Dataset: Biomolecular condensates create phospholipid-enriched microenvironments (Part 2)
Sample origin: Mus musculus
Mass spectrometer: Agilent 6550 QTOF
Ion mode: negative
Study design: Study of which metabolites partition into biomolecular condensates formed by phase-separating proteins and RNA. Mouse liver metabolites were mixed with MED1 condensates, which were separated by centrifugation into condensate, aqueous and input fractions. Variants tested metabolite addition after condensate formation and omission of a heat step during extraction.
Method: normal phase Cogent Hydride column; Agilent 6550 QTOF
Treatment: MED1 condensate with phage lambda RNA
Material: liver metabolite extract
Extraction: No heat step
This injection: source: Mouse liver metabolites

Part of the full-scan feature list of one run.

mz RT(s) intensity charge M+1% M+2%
564.919 561 1.5e4 - - -
238.983 561 1.4e4 - - -
431.010 561 1.4e4 - - -
392.051 561 1.3e4 - - -
430.835 561 1.2e4 - - -
372.867 561 1.1e4 - - -
384.995 561 1.1e4 - - -
645.083 562 2.2e4 - - -
175.995 562 1.9e4 - - -
647.083 562 1.4e4 - - -
180.990 562 1.4e4 - - -
113.926 562 1.2e4 - - -
146.988 562 1.1e4 - - -
210.005 562 9.7e3 - - -
566.045 562 8.7e3 - - -
351.105 563 3.1e4 - - -
244.988 563 2.2e4 - - -
97.960 563 2.2e4 - - -
176.998 563 1.9e4 - - -
294.985 563 1.5e4 - - -
435.083 563 1.3e4 - - -
822.132 563 1.2e4 - - -
365.121 563 1.2e4 - - -
707.009 563 9.7e3 - - -
308.099 564 4.0e4 - - -
242.987 564 2.8e4 - - -
703.008 564 1.7e4 - - -
302.995 564 1.6e4 - - -
702.016 564 9.0e3 - - -
187.999 564 8.9e3 - - -
284.942 564 8.9e3 - - -
467.026 565 4.2e4 - - -
449.017 565 3.4e4 - - -
156.928 565 2.4e4 - - -
566.092 565 2.3e4 - - -
705.008 565 1.3e4 - - -
451.096 565 1.1e4 - - -
254.913 567 3.5e4 - - -
253.915 567 3.0e4 - - -
330.894 567 1.9e4 - - -
